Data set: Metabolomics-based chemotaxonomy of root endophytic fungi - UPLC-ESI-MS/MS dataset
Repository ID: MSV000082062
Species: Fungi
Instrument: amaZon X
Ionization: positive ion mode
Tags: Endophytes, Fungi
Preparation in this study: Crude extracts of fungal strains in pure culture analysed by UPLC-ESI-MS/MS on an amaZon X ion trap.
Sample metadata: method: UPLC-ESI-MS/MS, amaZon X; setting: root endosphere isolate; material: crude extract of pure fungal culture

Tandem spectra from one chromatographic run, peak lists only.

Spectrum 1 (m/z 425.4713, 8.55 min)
#1 281.1603|1057
#2 283.1438|1546
#3 311.1561|1634
#4 337.1535|1622
#5 389.2810|1715
#6 397.2397|1282
#7 406.2692|1885
#8 407.2626|9999
#9 408.2991|2163
#10 409.2211|1111

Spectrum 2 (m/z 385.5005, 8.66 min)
#1 241.1802|1214
#2 253.1299|1050
#3 255.1445|1107
#4 257.1252|872
#5 327.1903|943
#6 349.2469|1726
#7 350.3051|893
#8 355.2559|986
#9 367.2502|9999
#10 368.3087|2976

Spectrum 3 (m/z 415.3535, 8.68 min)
#1 119.1239|9999
#2 133.0559|1911
#3 246.9633|1122
#4 259.0098|583
#5 277.0145|1527
#6 295.0454|3205
#7 296.0325|495
#8 396.2427|451
#9 397.1394|1257
#10 398.2407|518

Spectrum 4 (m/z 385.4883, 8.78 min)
#1 243.0715|1581
#2 307.1014|1410
#3 324.3864|4299
#4 342.4142|2059
#5 349.1241|1579
#6 355.1346|1156
#7 366.3065|9999
#8 367.2245|7821
#9 368.2389|2171
#10 369.2854|963

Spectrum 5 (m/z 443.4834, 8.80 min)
#1 283.1952|504
#2 311.1868|1474
#3 327.1700|748
#4 407.2582|1760
#5 408.2543|444
#6 424.3084|570
#7 425.2904|9999
#8 426.2544|2632
#9 427.3140|1101

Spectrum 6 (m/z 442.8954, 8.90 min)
#1 215.1628|1882
#2 285.1744|931
#3 327.1777|1670
#4 353.1782|993
#5 389.2487|1537
#6 407.2697|5707
#7 423.2792|2336
#8 424.2678|1114
#9 425.2632|9999
#10 426.2758|1867

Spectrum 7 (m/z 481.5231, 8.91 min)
#1 381.0854|1274
#2 405.2814|1648
#3 419.2045|2634
#4 420.2516|1315
#5 423.1989|1333
#6 445.2797|1515
#7 462.2456|2315
#8 463.2623|9999
#9 464.2554|5634
#10 465.3053|4231

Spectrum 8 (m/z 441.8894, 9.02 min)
#1 267.1570|1262
#2 283.2090|831
#3 311.2000|1244
#4 337.2300|831
#5 389.2505|940
#6 405.2577|839
#7 407.2899|4582
#8 423.2472|2207
#9 424.2554|945
#10 425.2911|9999

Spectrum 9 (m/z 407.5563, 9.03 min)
#1 249.0973|1187
#2 263.1285|1159
#3 305.1813|2417
#4 307.1880|1409
#5 319.1478|4502
#6 323.1595|4738
#7 337.1828|9999
#8 338.1849|1699
#9 389.2866|8041
#10 390.2477|1384

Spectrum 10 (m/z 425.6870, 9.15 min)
#1 173.0882|3476
#2 283.1434|1113
#3 319.1047|1081
#4 323.1856|1260
#5 337.2109|1288
#6 389.2316|1279
#7 406.3006|2303
#8 407.2575|9999
#9 408.2123|1190
#10 409.3498|4907

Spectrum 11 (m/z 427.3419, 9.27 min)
#1 175.1134|471
#2 193.1461|421
#3 285.1190|446
#4 339.2065|497
#5 391.2849|794
#6 409.2955|9999
#7 410.2866|2749
#8 411.3232|1324

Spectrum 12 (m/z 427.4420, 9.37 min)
#1 245.1703|1544
#2 283.1334|1428
#3 284.1394|784
#4 285.1165|713
#5 301.1512|1376
#6 391.3224|1026
#7 407.2838|1161
#8 408.2790|1438
#9 409.3024|9999
#10 410.2925|2331

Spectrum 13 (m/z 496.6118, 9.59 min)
#1 236.1322|1071
#2 478.3325|9999
#3 479.3155|2883
#4 480.3489|621

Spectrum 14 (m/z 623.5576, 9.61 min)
#1 369.1154|4370
#2 423.1690|9999
#3 424.1355|3388
#4 441.2462|2198
#5 477.2055|5078
#6 495.2625|3908
#7 496.2521|1555
#8 551.1447|4455
#9 569.1545|6244
#10 570.2675|1626

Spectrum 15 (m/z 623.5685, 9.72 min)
#1 423.2032|9999
#2 457.4135|5859
#3 477.1806|8290
#4 551.1878|9525
#5 569.2263|8788
#6 576.0897|6454
#7 604.3357|6142
#8 605.2576|6025
#9 606.2649|7621
#10 607.2018|4772

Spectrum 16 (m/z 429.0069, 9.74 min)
#1 175.1710|663
#2 269.1206|732
#3 309.2346|506
#4 369.2534|659
#5 393.2952|911
#6 409.2648|3230
#7 410.2989|964
#8 411.2919|9999
#9 412.2850|2519

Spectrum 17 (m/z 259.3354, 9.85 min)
#1 173.9389|9999
#2 175.1338|626
#3 189.1026|1060
#4 202.0673|622
#5 203.0879|1286
#6 225.0530|790
#7 230.2195|1246
#8 239.1063|3225
#9 240.2290|1092
#10 241.1404|659

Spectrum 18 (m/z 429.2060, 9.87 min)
#1 297.2479|802
#2 308.2354|688
#3 309.2527|810
#4 315.2225|1412
#5 343.2467|733
#6 391.2619|1438
#7 409.2636|8520
#8 410.2820|2661
#9 411.2870|9999
#10 412.3016|2145

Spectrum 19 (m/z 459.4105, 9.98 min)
#1 261.1661|9999
#2 262.1819|2013
#3 421.2984|1640
#4 423.3107|1566
#5 425.2553|1438
#6 439.2460|1688
#7 440.2616|5444
#8 441.2677|8202
#9 442.2293|2137
#10 443.2572|4155

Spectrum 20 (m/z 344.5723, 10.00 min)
#1 120.1286|9999
#2 163.0111|1496
#3 167.0827|1118
#4 240.1860|2387
#5 245.0224|1200
#6 300.3391|8500
#7 301.3303|2198
#8 309.2143|1708
#9 325.2191|3154
#10 327.2090|2297

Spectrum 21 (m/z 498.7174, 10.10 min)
#1 236.1366|1118
#2 480.3627|9999
#3 481.3319|3230
#4 482.3245|419

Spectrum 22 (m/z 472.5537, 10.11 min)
#1 316.1485|1268
#2 454.2859|9999
#3 455.2670|2472
#4 456.2249|474

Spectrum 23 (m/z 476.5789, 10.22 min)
#1 440.3296|2491
#2 441.3407|1208
#3 458.2981|9999
#4 459.3067|3051
#5 460.2795|447

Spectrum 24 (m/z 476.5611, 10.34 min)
#1 303.1906|917
#2 331.2544|534
#3 349.1749|593
#4 432.1994|412
#5 440.3018|2193
#6 441.2683|1228
#7 457.2709|2990
#8 458.2946|9999
#9 459.2880|4455
#10 460.3207|627

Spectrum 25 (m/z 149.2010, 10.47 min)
#1 128.9375|952
#2 130.8975|9999

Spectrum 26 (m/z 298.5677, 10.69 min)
#1 132.9906|2171
#2 135.1156|1145
#3 158.1465|1272
#4 241.0481|1484
#5 263.0845|1510
#6 273.8281|1130
#7 278.8911|1659
#8 279.2348|9999
#9 280.0971|1627
#10 281.0573|1318

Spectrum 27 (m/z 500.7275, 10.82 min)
#1 236.1746|1157
#2 291.2268|503
#3 359.1539|1435
#4 482.3725|9999
#5 483.3758|2827
#6 484.3547|586
#7 485.2252|5458

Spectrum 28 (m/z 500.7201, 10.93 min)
#1 236.2069|961
#2 262.0734|1188
#3 359.1689|1266
#4 481.3494|906
#5 482.3839|9999
#6 483.3740|3051
#7 484.3738|734
#8 485.2781|4611

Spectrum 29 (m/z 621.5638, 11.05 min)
#1 307.1506|9999
#2 308.1735|2585
#3 500.3415|3195
#4 574.0120|2583
#5 585.3696|3064
#6 586.2542|3017
#7 602.3239|2624
#8 603.2908|9237
#9 604.2800|6713
#10 619.2206|2275

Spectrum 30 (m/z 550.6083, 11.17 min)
#1 236.0532|9999
#2 237.0725|1047
#3 238.0698|1064
#4 294.1187|1374
#5 448.3191|498
#6 504.3637|994

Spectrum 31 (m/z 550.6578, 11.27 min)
#1 236.0709|9999
#2 237.0662|975
#3 504.3099|934
#4 531.2775|961
#5 532.2407|1263
#6 533.2275|939
#7 533.7589|880
#8 540.3064|960
#9 540.7329|4301
#10 541.7155|868

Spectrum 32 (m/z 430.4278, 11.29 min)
#1 161.0980|573
#2 176.0881|2398
#3 247.1521|4533
#4 248.1924|1002
#5 309.3365|1366
#6 311.3032|9999
#7 312.2725|1891
#8 411.3204|1282
#9 412.2254|417

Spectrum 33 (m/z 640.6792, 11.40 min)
#1 196.1435|9999
#2 197.0820|1261
#3 214.1166|4880
#4 215.1265|627
#5 427.2495|2619
#6 428.1853|594
#7 527.2697|3642
#8 528.2728|1518
#9 612.2831|1841
#10 613.2939|563

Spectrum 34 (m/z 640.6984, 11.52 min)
#1 186.0943|514
#2 196.1139|9999
#3 197.1068|1273
#4 214.1281|4704
#5 314.1609|648
#6 427.2641|2856
#7 428.2153|431
#8 527.2372|3994
#9 528.2166|1434
#10 612.3151|1885

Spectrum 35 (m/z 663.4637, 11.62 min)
#1 218.1113|862
#2 336.1685|6879
#3 337.1251|1595
#4 354.2131|770
#5 449.2520|3003
#6 450.2594|669
#7 535.2382|580
#8 549.2746|9999
#9 550.2622|2690
#10 551.2066|648

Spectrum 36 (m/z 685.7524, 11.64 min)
#1 196.1740|1009
#2 214.1673|425
#3 640.3262|9999
#4 641.3105|3269
#5 642.3041|843
#6 648.5959|609
#7 666.6047|5136
#8 667.6483|1820
#9 668.3453|551
#10 668.6112|469

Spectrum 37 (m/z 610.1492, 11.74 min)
#1 328.0596|415
#2 330.0883|2761
#3 332.1001|9999
#4 333.0955|2612

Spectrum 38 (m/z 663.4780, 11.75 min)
#1 336.1499|9936
#2 337.1656|1359
#3 449.2064|2154
#4 543.3165|1979
#5 549.2408|9999
#6 550.2476|3313
#7 551.2754|1700
#8 607.3144|3220
#9 622.3434|1929
#10 645.3135|1282

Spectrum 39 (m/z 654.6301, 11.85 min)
#1 186.0974|1181
#2 196.1014|6850
#3 210.1367|9999
#4 214.1293|5263
#5 228.1281|1672
#6 427.0662|1092
#7 441.2375|3139
#8 527.2904|1719
#9 541.2549|4343
#10 626.2744|1946

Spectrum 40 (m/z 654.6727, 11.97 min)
#1 196.0920|9999
#2 210.1010|9062
#3 214.1070|8066
#4 228.1491|4033
#5 427.2628|1813
#6 441.2147|3662
#7 527.2373|3718
#8 528.1997|2317
#9 541.2899|5346
#10 626.3072|2467

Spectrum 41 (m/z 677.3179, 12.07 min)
#1 218.1595|970
#2 336.1535|8207
#3 337.1780|1586
#4 350.1930|4099
#5 351.1873|881
#6 449.2164|1016
#7 463.2688|2422
#8 549.2666|5527
#9 563.2736|9999
#10 564.2469|2086

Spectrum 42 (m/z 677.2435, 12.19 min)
#1 218.1399|1139
#2 336.1488|6733
#3 337.1502|1798
#4 350.1629|2766
#5 354.1513|1079
#6 449.2257|1122
#7 463.2606|2220
#8 549.2670|4433
#9 563.2618|9999
#10 564.2946|2605

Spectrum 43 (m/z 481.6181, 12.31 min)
#1 283.1775|716
#2 355.2095|9999
#3 356.1954|2697
#4 357.2475|454
#5 423.2883|1428
#6 465.3051|1111
#7 466.2693|442

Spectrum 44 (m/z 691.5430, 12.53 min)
#1 232.1491|1413
#2 336.1810|3574
#3 350.1731|7753
#4 351.1431|1272
#5 463.2837|2451
#6 477.2787|1361
#7 563.3018|9999
#8 564.2690|2861
#9 577.2947|5732
#10 578.2330|1616

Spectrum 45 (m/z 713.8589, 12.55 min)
#1 210.1491|1805
#2 228.1405|438
#3 541.3265|454
#4 668.3581|9999
#5 669.3109|2610

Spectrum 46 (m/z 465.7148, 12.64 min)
#1 171.0961|907
#2 239.1384|1671
#3 281.1521|654
#4 283.1767|563
#5 385.3055|1649
#6 421.2791|1658
#7 447.2603|2859
#8 448.3346|1014
#9 449.3587|9999
#10 450.1394|551

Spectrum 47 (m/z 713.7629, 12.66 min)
#1 210.1662|1242
#2 228.1985|512
#3 541.2787|497
#4 668.3627|9999
#5 669.3276|2702
#6 696.5563|420

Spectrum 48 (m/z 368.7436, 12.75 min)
#1 291.3031|2376
#2 324.2914|9999
#3 326.1835|2137
#4 327.0908|2812
#5 332.2406|2854
#6 344.8341|2927
#7 348.3573|2064
#8 349.3233|2807
#9 350.2381|3029
#10 351.2983|4196

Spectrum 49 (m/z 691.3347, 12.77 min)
#1 265.1967|3474
#2 336.1969|3750
#3 350.1702|7250
#4 351.2654|2212
#5 399.3030|2362
#6 417.2795|5615
#7 563.2788|9999
#8 564.2866|3437
#9 577.2819|5663
#10 671.4585|2217

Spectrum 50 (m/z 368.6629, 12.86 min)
#1 127.0844|2324
#2 255.1155|3139
#3 307.1531|2043
#4 322.0722|4931
#5 324.3438|9999
#6 327.1287|2915
#7 345.1201|2656
#8 349.2867|4033
#9 349.8795|2351
#10 350.3522|2529

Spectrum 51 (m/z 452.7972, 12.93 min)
#1 295.1292|3254
#2 309.1659|9335
#3 310.3850|3257
#4 313.3899|4990
#5 325.1675|6474
#6 410.2589|3703
#7 411.1707|7890
#8 413.2079|9999
#9 431.8999|2639
#10 435.3026|7626

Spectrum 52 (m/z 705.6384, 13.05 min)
#1 232.1299|1452
#2 350.2071|8471
#3 351.1658|2193
#4 352.1570|500
#5 368.1614|1251
#6 477.2589|2575
#7 478.2515|590
#8 577.2771|9999
#9 578.2704|4087
#10 579.2477|801

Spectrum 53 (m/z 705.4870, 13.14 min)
#1 232.1388|1036
#2 350.1695|8246
#3 351.1520|1431
#4 368.1869|1158
#5 477.2455|2374
#6 577.2942|9999
#7 578.2928|2832
#8 633.4327|1373
#9 669.4000|1105
#10 687.4564|1027

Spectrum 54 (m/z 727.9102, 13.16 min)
#1 210.0927|1936
#2 228.0534|954
#3 447.1584|898
#4 455.2882|895
#5 473.4083|1322
#6 682.3714|9999
#7 683.4086|3571
#8 686.2160|1514
#9 691.4713|906
#10 710.3599|812

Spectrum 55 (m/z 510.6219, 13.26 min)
#1 228.1904|713
#2 256.2773|1974
#3 283.2293|4035
#4 311.3419|669
#5 327.1684|799
#6 462.9780|956
#7 492.2746|1114
#8 493.3677|9999
#9 494.3425|4226
#10 495.3528|1384

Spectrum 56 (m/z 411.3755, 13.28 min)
#1 162.1018|1266
#2 190.0453|1805
#3 267.1000|1226
#4 283.1443|3630
#5 309.1212|1070
#6 391.2640|1006
#7 392.2340|1940
#8 393.2901|9999
#9 394.3879|1127
#10 395.1887|918

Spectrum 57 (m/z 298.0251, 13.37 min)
#1 113.1157|3264
#2 145.0216|3537
#3 162.0217|9999
#4 184.9037|6235
#5 190.1582|3696
#6 225.1477|7446
#7 243.0531|4660
#8 254.0876|5043
#9 260.2717|3650
#10 279.0695|5410

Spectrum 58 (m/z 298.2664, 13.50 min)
#1 133.1202|8105
#2 134.0219|5000
#3 195.9282|9291
#4 225.2100|4121
#5 251.1393|6596
#6 253.7718|4350
#7 254.0296|5102
#8 271.1779|4765
#9 279.2435|9999
#10 282.2798|7109

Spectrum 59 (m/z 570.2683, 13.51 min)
#1 371.2061|9999
#2 436.7480|2293
#3 525.3057|1570
#4 551.2687|4104
#5 551.4424|1466
#6 552.4386|1874
#7 553.3248|8222
#8 553.4691|1476
#9 554.3976|1803
#10 561.8195|3493

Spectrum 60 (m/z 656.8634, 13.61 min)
#1 313.0351|648
#2 313.2670|478
#3 327.2016|523
#4 357.3436|609
#5 371.2236|423
#6 415.1891|1756
#7 595.3807|525
#8 639.4087|9999
#9 640.3419|3567
#10 641.2706|500

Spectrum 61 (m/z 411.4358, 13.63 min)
#1 190.1051|3144
#2 191.0686|4521
#3 269.1411|8739
#4 283.1422|5742
#5 287.0940|3012
#6 353.2440|6352
#7 354.2722|3371
#8 393.3144|9999
#9 394.2764|3794
#10 395.2464|4580

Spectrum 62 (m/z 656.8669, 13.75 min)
#1 357.0078|1091
#2 357.2852|1460
#3 375.2226|1355
#4 383.1656|1457
#5 415.2662|1290
#6 459.2031|1076
#7 637.3762|1510
#8 639.4033|6533
#9 640.3175|9999
#10 641.3029|1886

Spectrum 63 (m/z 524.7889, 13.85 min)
#1 270.2284|549
#2 283.1789|604
#3 327.1577|2946
#4 506.3103|597
#5 507.4022|9999
#6 508.3294|3208
#7 509.3398|2585

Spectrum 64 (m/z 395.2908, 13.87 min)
#1 251.1994|2414
#2 269.2219|2350
#3 293.1899|2345
#4 307.3033|1463
#5 311.2030|7123
#6 312.2074|1446
#7 325.2439|1952
#8 376.3227|3061
#9 377.2815|9999
#10 378.2491|1654

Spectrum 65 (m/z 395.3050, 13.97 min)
#1 269.1899|992
#2 293.2168|793
#3 307.2332|749
#4 311.2063|2622
#5 325.2572|925
#6 349.1794|849
#7 375.3194|948
#8 376.3475|3606
#9 377.3043|9999
#10 378.3066|2054

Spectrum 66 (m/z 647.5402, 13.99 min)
#1 385.1981|3606
#2 441.2546|8114
#3 442.2730|1760
#4 527.3628|9999
#5 528.4067|2263
#6 591.3716|4350
#7 611.2912|1564
#8 628.3668|1723
#9 630.2818|2088
#10 645.5093|1622

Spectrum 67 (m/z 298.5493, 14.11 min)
#1 145.1465|3210
#2 157.1467|3447
#3 239.2405|4772
#4 250.8969|5449
#5 251.7335|4616
#6 252.7570|3557
#7 254.2406|2788
#8 256.0844|5351
#9 270.0529|3962
#10 279.1879|9999

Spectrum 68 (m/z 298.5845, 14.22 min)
#1 191.9804|2461
#2 241.0531|4013
#3 253.0933|9999
#4 255.1205|3581
#5 255.9281|2778
#6 261.1466|3974
#7 262.2443|2286
#8 279.2101|8920
#9 280.1018|7802
#10 281.0553|2396

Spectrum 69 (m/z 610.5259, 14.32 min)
#1 268.9476|1507
#2 270.9102|530
#3 284.9579|1006
#4 355.0195|9999
#5 356.0325|2702
#6 357.0431|1042

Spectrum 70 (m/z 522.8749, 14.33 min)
#1 270.3179|7856
#2 271.3320|1523
#3 296.3051|743
#4 298.3443|9999

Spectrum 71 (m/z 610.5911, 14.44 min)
#1 268.9615|1125
#2 284.9943|1048
#3 355.0390|9999
#4 356.0034|3227
#5 357.0001|1217

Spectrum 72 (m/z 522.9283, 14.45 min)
#1 268.2534|661
#2 270.3173|9999
#3 271.2790|1977
#4 298.3303|9467
#5 299.3716|2026
#6 503.2636|649
#7 504.1492|1522
#8 504.4819|735
#9 505.3099|1650
#10 507.3198|2878

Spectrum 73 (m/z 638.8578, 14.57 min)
#1 283.2498|9999
#2 284.2944|3061
#3 291.1685|3867
#4 311.3503|7406
#5 312.2377|1775
#6 429.3698|2319
#7 479.3467|1869
#8 619.4276|1822
#9 620.4323|3249
#10 622.5905|2734

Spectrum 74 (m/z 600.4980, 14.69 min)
#1 415.2345|1496
#2 564.5228|1223
#3 565.5074|479
#4 581.4191|1339
#5 582.5144|9999
#6 583.4860|4753

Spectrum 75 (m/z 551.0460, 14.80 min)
#1 298.3376|6161
#2 299.3421|1208
#3 385.2397|478
#4 535.3573|9999
#5 540.8757|431

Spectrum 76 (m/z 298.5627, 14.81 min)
#1 165.8660|4238
#2 181.1158|2712
#3 186.0843|9999
#4 187.0171|5947
#5 213.1466|2873
#6 242.2406|4843
#7 254.2424|9662
#8 270.3120|7289
#9 279.0977|3025
#10 280.9903|4838

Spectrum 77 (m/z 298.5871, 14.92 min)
#1 125.0531|8217
#2 133.0848|4692
#3 164.9595|7099
#4 210.0221|9999
#5 213.0532|6503
#6 253.0988|7011
#7 256.2735|4855
#8 268.1155|3816
#9 281.0632|4853
#10 282.0111|7553

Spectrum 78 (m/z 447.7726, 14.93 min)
#1 167.0959|1429
#2 177.0977|936
#3 191.0430|1395
#4 195.1127|1324
#5 402.9223|593
#6 403.3359|1942
#7 428.2975|1257
#8 429.3746|9999
#9 430.3858|3303
#10 431.1860|870

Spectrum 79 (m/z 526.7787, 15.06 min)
#1 177.0674|685
#2 255.1214|525
#3 283.2628|749
#4 309.0923|496
#5 327.1799|9276
#6 328.1694|1254
#7 507.3990|475
#8 508.3785|772
#9 509.3112|9999
#10 510.3332|2512

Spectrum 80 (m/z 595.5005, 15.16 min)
#1 255.1934|2163
#2 256.1365|420
#3 271.0892|1576
#4 313.1799|9999
#5 314.1635|2077
#6 576.3792|621
#7 577.0942|577
#8 578.4474|484
#9 579.3350|1523

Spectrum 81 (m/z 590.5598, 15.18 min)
#1 255.2933|1064
#2 283.2958|444
#3 323.2900|9999
#4 324.2691|2095
#5 572.2207|702
#6 573.3129|8012
#7 574.2009|1976
#8 575.0503|828
#9 582.7433|484

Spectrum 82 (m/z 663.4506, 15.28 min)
#1 489.3982|673
#2 495.2867|3769
#3 496.2698|1857
#4 551.2911|9940
#5 552.2676|3706
#6 607.3311|9999
#7 608.2903|3266

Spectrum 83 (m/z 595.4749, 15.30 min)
#1 255.1301|3803
#2 271.1469|1321
#3 313.1727|9999
#4 314.1998|1463
#5 435.2570|832
#6 491.3475|1037
#7 576.3787|1134
#8 577.2465|2668
#9 578.5958|906
#10 579.3527|3449

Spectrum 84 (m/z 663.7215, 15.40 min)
#1 495.2935|2751
#2 496.2527|1518
#3 497.2469|518
#4 551.2875|7900
#5 552.2800|4191
#6 553.3149|547
#7 607.3075|9999
#8 608.2905|3222
#9 609.3315|408

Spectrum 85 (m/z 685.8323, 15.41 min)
#1 265.0718|4965
#2 321.3030|4931
#3 423.7296|4914
#4 441.3393|4631
#5 467.2729|6825
#6 474.7419|7275
#7 515.2668|9999
#8 615.3051|4533
#9 650.7716|4453
#10 669.4167|7714

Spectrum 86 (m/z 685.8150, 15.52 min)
#1 415.3069|2751
#2 429.0848|8983
#3 448.0253|4189
#4 615.4033|3859
#5 616.4785|3418
#6 666.5188|9999
#7 667.7736|2634
#8 668.3912|5927
#9 669.4432|5390
#10 676.0850|6298

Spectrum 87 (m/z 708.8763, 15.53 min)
#1 552.3104|447
#2 607.3785|2837
#3 608.3540|1909
#4 663.3946|9999
#5 663.8035|501
#6 664.3317|3357

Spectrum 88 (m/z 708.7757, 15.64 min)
#1 607.3691|3640
#2 608.3643|1695
#3 663.4202|9999
#4 664.3655|3435

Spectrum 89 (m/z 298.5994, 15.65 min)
#1 174.9904|7812
#2 186.1158|4130
#3 226.2094|3911
#4 239.8656|7641
#5 240.2747|5981
#6 244.1782|9999
#7 270.3233|9106
#8 279.1155|3330
#9 280.8656|4108
#10 282.2408|3379

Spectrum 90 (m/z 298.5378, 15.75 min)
#1 135.0218|5932
#2 215.0213|6376
#3 237.2718|4565
#4 239.0219|9999
#5 252.1145|5180
#6 252.8654|6152
#7 279.1070|8110
#8 280.2387|6894
#9 281.0860|6742
#10 281.8966|4001

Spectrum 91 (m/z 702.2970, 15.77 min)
#1 233.1514|5144
#2 309.2121|7927
#3 335.3021|3587
#4 429.0062|3475
#5 475.2750|4471
#6 503.2021|9999
#7 655.3021|6367
#8 683.4554|8796
#9 684.3668|4181
#10 685.3201|5995

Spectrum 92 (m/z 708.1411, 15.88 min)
#1 323.2852|1996
#2 324.2939|715
#3 377.2845|1399
#4 551.3348|1141
#5 607.3148|5556
#6 608.3784|3159
#7 663.3729|9999
#8 664.3956|2925
#9 689.1998|1620
#10 689.4847|678

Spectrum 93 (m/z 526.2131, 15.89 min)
#1 177.0667|650
#2 315.1538|450
#3 327.1871|9379
#4 328.2014|964
#5 507.3441|1317
#6 508.4361|1219
#7 509.3135|9999
#8 509.9662|755
#9 510.3222|2272

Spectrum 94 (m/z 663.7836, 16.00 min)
#1 495.2400|2480
#2 496.2349|1500
#3 551.3014|7831
#4 552.2883|3249
#5 553.3176|453
#6 607.3225|9999
#7 608.3315|2384

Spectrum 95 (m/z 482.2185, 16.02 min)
#1 283.1694|7118
#2 284.1147|784
#3 355.1970|1288
#4 356.1909|478
#5 463.3893|1351
#6 464.4064|780
#7 464.9292|1361
#8 465.3029|9999
#9 466.0399|581
#10 466.3095|1891

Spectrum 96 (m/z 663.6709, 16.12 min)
#1 297.2825|416
#2 495.2640|2198
#3 496.2778|1402
#4 551.3007|8446
#5 552.2507|3088
#6 607.3226|9999
#7 608.3186|2817

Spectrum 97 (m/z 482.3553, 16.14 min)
#1 283.1501|4821
#2 284.1710|825
#3 463.3749|815
#4 464.4079|472
#5 465.3126|9999
#6 466.3347|1603

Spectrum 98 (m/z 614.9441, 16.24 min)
#1 281.2548|7421
#2 283.2213|1739
#3 309.2774|5971
#4 310.1993|1575
#5 357.0818|2228
#6 415.1986|9999
#7 416.2623|2668
#8 596.5729|1317
#9 597.3503|8759
#10 598.3373|1687

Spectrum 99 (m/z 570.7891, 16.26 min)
#1 281.2692|3540
#2 309.2808|2524
#3 323.3128|6059
#4 371.1631|9999
#5 372.1638|1521
#6 551.4907|1159
#7 552.4985|1214
#8 553.3326|8490
#9 554.3712|2331
#10 555.3648|2098

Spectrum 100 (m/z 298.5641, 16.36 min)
#1 135.1153|4253
#2 175.1158|5493
#3 177.1116|4226
#4 225.0530|8388
#5 230.9281|5165
#6 252.9598|5273
#7 253.2130|9999
#8 254.1781|7543
#9 265.1779|5224
#10 281.1036|8940
